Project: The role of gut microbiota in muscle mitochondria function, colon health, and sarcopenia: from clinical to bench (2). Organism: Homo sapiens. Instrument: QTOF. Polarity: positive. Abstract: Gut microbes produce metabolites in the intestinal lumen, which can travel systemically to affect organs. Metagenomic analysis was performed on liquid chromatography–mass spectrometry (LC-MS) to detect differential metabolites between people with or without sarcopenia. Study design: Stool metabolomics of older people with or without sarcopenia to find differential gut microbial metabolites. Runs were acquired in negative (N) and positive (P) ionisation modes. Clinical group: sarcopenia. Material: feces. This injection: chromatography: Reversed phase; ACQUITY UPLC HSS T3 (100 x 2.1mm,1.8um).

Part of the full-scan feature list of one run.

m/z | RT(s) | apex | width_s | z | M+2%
889.4 | 245 | 1.5e3 | 2 | 1 | -
448.2 | 245 | 1.2e3 | 3 | - | -
453.7 | 245 | 7.8e2 | 2 | - | -
434.8 | 245 | 6.6e2 | 2 | - | -
437.2 | 245 | 5.6e2 | 2 | - | -
448.7 | 245 | 4.7e2 | 2 | - | -
456.2 | 246 | 4.4e2 | 2 | - | -
575.8 | 246 | 1.7e3 | 4 | 1 | -
597.8 | 246 | 1.2e3 | 4 | - | -
578.3 | 246 | 1.0e3 | 4 | 1 | -
182.1 | 246 | 4.1e2 | 2 | - | -
167.1 | 246 | 3.3e2 | 4 | - | -
633.3 | 247 | 2.3e3 | 3 | - | -
595.3 | 247 | 2.2e3 | 4 | - | -
597.3 | 247 | 1.8e3 | 4 | 1 | -
576.3 | 247 | 1.1e3 | 3 | - | -
109.1 | 247 | 6.2e2 | 2 | - | -
578.8 | 247 | 6.0e2 | 3 | - | -
635.3 | 247 | 4.4e2 | 4 | - | -
141.0 | 247 | 4.5e2 | 2 | - | -
130.2 | 247 | 2.8e2 | 5 | - | -
849.4 | 248 | 1.7e3 | 2 | 1 | -
423.8 | 248 | 1.4e3 | 3 | - | -
426.3 | 248 | 1.2e3 | 3 | - | -
428.2 | 248 | 9.2e2 | 3 | - | -
414.8 | 248 | 7.1e2 | 2 | - | -
433.7 | 248 | 6.0e2 | 2 | - | -
164.1 | 248 | 4.3e2 | 2 | - | -
417.2 | 248 | 3.5e2 | 2 | - | -
605.3 | 248 | 3.3e2 | 5 | - | -
359.2 | 248 | 1.0e3 | 3 | - | -
824.5 | 248 | 9.5e2 | 3 | 1 | -
337.2 | 248 | 7.7e2 | 3 | - | -
182.1 | 248 | 7.1e2 | 3 | - | -
649.2 | 248 | 3.5e2 | 4 | - | -
449.1 | 249 | 4.9e2 | 2 | - | -
653.9 | 249 | 1.9e3 | 2 | - | -
465.8 | 249 | 1.3e3 | 3 | - | -
468.3 | 249 | 1.1e3 | 3 | - | -
600.3 | 249 | 1.0e3 | 4 | - | -
